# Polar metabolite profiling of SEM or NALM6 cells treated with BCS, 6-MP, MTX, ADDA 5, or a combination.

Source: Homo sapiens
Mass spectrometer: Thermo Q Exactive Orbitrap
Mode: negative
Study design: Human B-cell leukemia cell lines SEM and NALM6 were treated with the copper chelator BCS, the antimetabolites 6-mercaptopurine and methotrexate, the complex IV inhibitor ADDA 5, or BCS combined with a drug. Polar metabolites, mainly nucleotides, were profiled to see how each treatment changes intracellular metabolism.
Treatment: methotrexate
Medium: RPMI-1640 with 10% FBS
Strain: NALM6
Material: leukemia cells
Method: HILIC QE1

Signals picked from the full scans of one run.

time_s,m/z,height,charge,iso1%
142,128.993,1.1e6,-,-
142,108.046,8.3e5,-,-
142,199.009,7.2e5,-,-
142,326.976,6.8e5,-,-
142,750.545,6.7e5,-,-
142,135.074,6.6e5,-,-
142,232.024,6.5e5,-,-
142,212.003,5.7e5,-,-
142,261.088,5.0e5,-,-
142,260.038,4.9e5,-,-
142,325.022,4.6e5,-,-
142,237.065,4.4e5,-,-
142,214.959,4.3e5,-,-
142,480.975,4.1e5,-,-
142,133.012,3.9e5,-,-
142,226.995,3.8e5,-,-
144,168.013,2.0e6,-,-
144,290.061,1.2e6,-,-
144,322.003,7.8e5,-,-
144,114.986,5.5e5,-,-
145,324.019,2.7e6,-,-
145,552.094,1.3e6,-,-
145,263.068,1.2e6,-,-
145,198.041,8.7e5,-,-
145,273.054,8.1e5,-,-
145,618.116,7.2e5,-,-
145,461.042,5.2e5,-,-
145,248.104,4.7e5,-,-
145,624.102,4.2e5,1,23
145,213.964,4.2e5,-,-
145,819.560,4.1e5,-,-
145,246.089,3.9e5,-,-
145,768.552,3.6e5,-,-
145,280.009,3.3e5,-,-
145,245.033,3.2e5,-,-
146,662.982,6.7e5,1,26
146,429.920,4.3e5,-,-
147,177.031,5.7e6,1,10
147,591.159,4.2e6,1,30
147,219.078,1.4e6,-,-
147,192.067,1.1e6,-,-
147,393.041,7.9e5,-,-
147,143.071,6.7e5,-,-
147,121.046,5.7e5,-,-
147,185.987,5.4e5,-,-
147,398.970,5.1e5,-,-
147,292.040,5.0e5,-,-
147,356.045,4.6e5,-,-
147,868.572,4.4e5,-,-
147,320.071,4.2e5,-,-
147,74.025,4.2e5,-,-
147,607.154,3.6e5,1,57
148,620.041,3.3e6,1,23
148,137.024,5.8e5,-,-
148,636.036,5.8e5,1,33
148,234.041,4.6e5,-,-
148,353.063,4.5e5,-,-
148,164.035,4.2e5,-,-
148,231.078,3.9e5,-,-
148,348.978,3.7e5,-,-
150,217.062,1.3e6,-,-
150,380.974,6.0e5,-,-
150,259.055,5.3e5,-,-
150,75.009,4.6e5,-,-
150,364.086,3.8e5,-,-
150,642.023,3.6e5,-,-
150,276.045,3.5e5,-,-
151,275.068,1.1e6,-,-
151,354.103,4.0e5,-,-
152,138.002,4.1e6,-,-
152,378.041,1.4e6,-,-
152,233.057,9.0e5,-,-
152,164.055,8.7e5,-,-
152,195.030,6.6e5,-,-
152,245.057,6.4e5,-,-
152,85.030,4.9e5,-,-
152,269.078,4.9e5,-,-
152,396.040,4.4e5,-,-
152,171.012,4.0e5,-,-
152,307.023,4.0e5,-,-
152,274.046,3.6e5,-,-
153,764.971,4.2e6,1,32
153,205.062,1.9e6,-,-
153,747.051,9.0e5,-,-
153,577.090,8.5e5,1,39
153,350.009,8.5e5,1,29
153,351.084,8.2e5,-,-
153,101.061,8.2e5,-,-
153,151.040,7.4e5,-,-
153,476.078,7.1e5,1,29
153,736.089,6.9e5,-,-
153,227.202,5.3e5,-,-
153,125.007,5.0e5,-,-
153,237.125,4.8e5,-,-
153,96.978,4.7e5,-,-
153,259.019,4.1e5,-,-
153,371.002,3.8e5,-,-
153,203.046,3.8e5,-,-
153,236.105,3.7e5,-,-
153,385.973,3.6e5,-,-
153,264.099,3.3e5,-,-
154,381.956,1.2e6,-,-
154,403.964,7.6e5,-,-
154,305.078,4.2e5,-,-
155,185.003,3.9e6,-,-
155,306.019,3.4e6,-,-
155,522.083,2.5e6,-,-
155,545.045,2.4e6,-,-
155,410.961,2.3e6,-,-
155,353.100,2.2e6,-,-
155,235.073,2.1e6,-,-
155,407.002,2.1e6,-,-
155,284.024,2.0e6,1,14
155,338.100,1.6e6,-,-
155,165.031,1.4e6,-,-
155,293.078,1.2e6,-,-
155,119.062,1.1e6,-,-
155,722.019,1.0e6,2,63
155,339.987,9.9e5,1,24
155,186.114,9.8e5,-,-
155,605.971,9.1e5,1,14
155,416.096,8.3e5,-,-
155,548.063,7.8e5,1,16
155,265.083,7.8e5,-,-
155,167.083,7.8e5,-,-
155,323.089,7.5e5,-,-
155,192.054,6.6e5,-,-
155,152.035,6.2e5,-,-
155,197.976,6.0e5,-,-
155,300.045,5.5e5,-,-
155,210.041,5.4e5,-,-
155,444.977,5.1e5,-,-
155,283.010,5.0e5,-,-
155,189.067,4.7e5,-,-
155,201.067,4.7e5,-,-
155,225.034,4.6e5,-,-
155,319.970,4.5e5,-,-
155,251.068,4.5e5,-,-
155,153.992,4.3e5,-,-
155,335.965,4.2e5,-,-
155,254.013,4.2e5,-,-
155,238.036,3.9e5,-,-
155,346.981,3.9e5,-,-
155,316.011,3.8e5,-,-
155,154.003,3.8e5,-,-
155,350.082,3.4e5,-,-
155,693.137,3.3e5,-,-
156,190.055,2.9e6,-,-
156,126.012,2.4e6,-,-
156,261.937,1.9e6,1,11
156,136.040,1.5e6,-,-
156,210.023,1.4e6,-,-
156,191.046,1.4e6,-,-
156,236.068,1.3e6,-,-
156,195.078,1.1e6,-,-
156,128.009,7.2e5,-,-
156,223.036,6.8e5,-,-
156,150.002,6.2e5,-,-
156,117.019,6.0e5,-,-
156,415.007,5.2e5,-,-
156,410.065,5.1e5,-,-
156,213.024,4.8e5,-,-
156,153.990,4.2e5,-,-
156,371.060,3.9e5,-,-
156,386.044,3.8e5,-,-
158,426.955,2.5e6,1,16
158,468.018,1.7e6,-,-
158,215.956,1.0e6,-,-
158,692.992,9.8e5,1,32
158,235.018,7.6e5,-,-
158,337.981,7.4e5,-,-
158,113.025,7.3e5,-,-
158,145.014,7.2e5,-,-
158,99.009,6.8e5,-,-
158,523.087,6.5e5,-,-
158,194.046,5.9e5,-,-
158,200.998,4.5e5,-,-
158,166.015,4.2e5,-,-
158,819.560,4.2e5,-,-
158,125.036,4.1e5,-,-
158,74.025,3.8e5,-,-
158,365.045,3.5e5,-,-
158,244.047,3.4e5,-,-
158,297.019,3.4e5,-,-
159,325.050,3.7e5,-,-
159,310.003,5.4e6,1,14
159,91.022,4.3e6,-,-
159,250.018,2.8e6,1,16
159,183.984,1.8e6,-,-
159,352.991,1.4e6,-,-
159,207.041,5.5e5,-,-
159,197.995,5.5e5,-,-
159,177.067,5.2e5,-,-
159,870.587,5.2e5,-,-
159,450.016,4.7e5,-,-
159,188.035,4.5e5,-,-
159,679.068,3.5e5,1,25
159,411.964,3.3e5,-,-
159,424.959,3.3e5,-,-
159,331.985,3.2e5,-,-
161,415.938,1.6e6,1,18
161,182.046,1.5e6,-,-
161,199.961,1.2e6,-,-
161,172.958,5.5e5,-,-
161,85.004,5.5e5,-,-
161,309.073,4.9e5,-,-
161,205.160,3.9e5,-,-
161,563.020,3.5e5,-,-
161,283.094,3.2e5,-,-
161,167.029,3.1e5,-,-
163,265.029,4.3e6,1,16
163,179.046,4.1e6,-,-
163,148.994,3.6e6,-,-
163,295.040,3.5e6,1,14
163,309.019,3.2e6,1,12
163,212.057,2.5e6,-,-
163,449.013,2.4e6,-,-
163,322.981,2.1e6,-,-
163,266.013,1.7e6,-,-
163,195.041,1.6e6,-,-
163,134.047,1.4e6,-,-
163,354.030,1.4e6,1,20
163,222.982,1.4e6,-,-
163,219.041,1.1e6,-,-
163,350.046,9.2e5,-,-
163,166.054,8.3e5,-,-
163,847.591,8.1e5,-,-
163,226.036,7.8e5,-,-
163,358.022,7.7e5,-,-
163,650.041,7.5e5,1,28
163,384.963,7.4e5,-,-
163,546.049,7.2e5,-,-
163,492.877,6.9e5,-,-
163,394.072,6.8e5,-,-
163,153.991,6.6e5,-,-
163,251.027,6.6e5,-,-
163,176.039,6.5e5,-,-
163,491.885,6.0e5,-,-
163,306.957,5.9e5,-,-
163,314.102,5.6e5,-,-
163,154.051,5.5e5,-,-
163,161.989,5.0e5,-,-
163,75.009,4.8e5,-,-
163,279.063,4.8e5,-,-
163,270.062,4.8e5,-,-
163,336.084,4.4e5,-,-
163,269.032,4.0e5,-,-
163,392.009,3.9e5,-,-
163,222.023,3.8e5,-,-
163,445.926,3.8e5,-,-
163,379.096,3.8e5,-,-
164,136.004,4.8e6,-,-
164,253.047,2.5e6,-,-
164,213.041,6.1e5,-,-
164,206.094,5.7e5,-,-
164,794.555,5.0e5,-,-
164,842.557,4.5e5,-,-
164,533.993,4.4e5,-,-
164,200.002,4.3e5,-,-
164,444.099,4.3e5,-,-
164,265.047,4.1e5,-,-
164,489.091,3.7e5,-,-
166,204.051,5.6e5,-,-
166,379.025,5.3e5,-,-
166,199.025,4.5e5,-,-
167,151.964,3.6e6,-,-
167,83.014,2.1e6,-,-
167,197.977,1.4e6,-,-
167,199.170,4.8e5,-,-
167,822.580,3.6e5,-,-
167,370.930,3.6e5,-,-
169,466.093,8.0e5,-,-
169,490.882,2.9e6,-,-
169,144.030,2.0e6,-,-
169,368.965,9.1e5,-,-
169,848.602,7.0e5,-,-
169,369.094,6.7e5,-,-
169,108.004,6.1e5,-,-
169,371.110,6.0e5,-,-
169,167.017,6.0e5,-,-
169,126.020,4.1e5,-,-
169,153.959,4.0e5,-,-
169,657.062,3.7e5,-,-
169,263.997,3.6e5,-,-
170,442.933,3.2e6,1,18
171,441.079,2.3e6,-,-
171,153.992,2.1e6,-,-
171,151.994,1.2e6,-,-
171,244.946,1.1e6,-,-
171,84.009,1.1e6,-,-
171,210.060,8.4e5,-,-
171,409.083,7.3e5,-,-
171,301.996,7.2e5,-,-
171,100.986,5.8e5,-,-
171,411.051,5.1e5,-,-
171,127.004,5.0e5,-,-
171,254.050,4.6e5,-,-
171,458.943,4.6e5,-,-
171,251.021,3.3e5,-,-
172,353.050,2.6e6,1,28
172,380.056,3.2e6,1,22
172,170.010,3.0e6,-,-
172,260.923,3.0e6,-,-
172,392.987,2.6e6,1,15
172,443.095,2.5e6,-,-
172,111.009,2.5e6,-,-
172,181.014,2.3e6,-,-
172,177.997,1.7e6,-,-
172,198.986,1.3e6,-,-
172,184.062,1.2e6,-,-
172,267.063,9.9e5,-,-
172,462.900,9.5e5,-,-
172,175.051,9.5e5,-,-
172,163.077,9.0e5,-,-
172,416.057,8.7e5,-,-
172,194.011,5.6e5,-,-
172,107.014,5.5e5,-,-
172,98.025,4.9e5,-,-
172,237.088,4.9e5,-,-
172,444.928,4.4e5,-,-
172,722.515,4.4e5,-,-
172,200.998,4.3e5,-,-
172,289.102,4.1e5,-,-
172,253.083,4.1e5,-,-
172,561.040,4.1e5,-,-
172,469.022,3.6e5,-,-
172,228.052,3.6e5,-,-
172,236.105,3.4e5,-,-
172,427.172,3.4e5,-,-
172,313.104,3.2e5,-,-
173,426.962,1.8e6,-,-
173,334.998,3.8e5,-,-
174,152.047,1.6e6,-,-
174,367.981,1.2e6,-,-
174,197.979,1.1e6,-,-
174,361.996,7.6e5,-,-
174,426.705,3.6e5,-,-
175,426.977,1.0e6,-,-
175,199.991,1.8e6,-,-
175,448.920,1.3e6,-,-
175,141.019,7.3e5,-,-
175,143.963,6.9e5,-,-
175,187.960,6.7e5,-,-
175,291.009,5.6e5,-,-
175,281.078,4.3e5,-,-
175,357.095,3.6e5,-,-
177,151.964,5.7e6,-,-
177,321.985,5.6e6,-,-
177,383.966,3.4e6,-,-
177,430.928,3.4e6,1,13
177,340.014,2.5e6,-,-
177,168.966,2.4e6,-,-
177,154.015,2.3e6,-,-
177,139.051,2.1e6,-,-
177,414.920,1.3e6,-,-
177,856.880,1.2e6,-,-
177,183.971,1.1e6,-,-
177,126.990,9.3e5,-,-
177,106.736,8.6e5,-,-
177,256.047,8.0e5,-,-
177,223.073,8.0e5,-,-
177,469.056,6.3e5,-,-
177,251.068,6.0e5,-,-
177,93.046,6.0e5,-,-
177,323.981,5.5e5,-,-
177,101.025,4.9e5,-,-
177,244.007,4.6e5,-,-
177,307.113,4.4e5,-,-
177,296.956,4.3e5,-,-
177,230.067,4.1e5,-,-
177,262.962,3.2e5,-,-
179,153.993,4.7e6,-,-
179,108.975,4.5e6,-,-
179,113.960,4.1e6,-,-
179,199.948,2.9e6,-,-
179,287.998,2.3e6,-,-
179,124.012,2.2e6,-,-
179,216.933,1.4e6,-,-
179,140.989,1.4e6,-,-
179,127.964,7.0e5,-,-
179,263.955,6.9e5,-,-
179,304.963,5.0e5,-,-
179,295.094,4.8e5,-,-
179,243.990,3.5e5,-,-
179,417.951,3.4e5,-,-
180,141.955,3.9e6,-,-
180,854.883,3.7e6,-,-
180,370.036,2.1e6,-,-
180,212.965,2.1e6,-,-
180,302.967,2.0e6,-,-
180,156.966,2.0e6,-,-
180,231.051,1.7e6,-,-
180,187.948,1.6e6,-,-
180,426.899,1.3e6,-,-
180,183.041,9.4e5,-,-
180,413.084,8.1e5,-,-
180,341.099,7.1e5,-,-
180,761.949,6.5e5,-,-
180,246.990,5.8e5,-,-
180,404.930,5.6e5,-,-
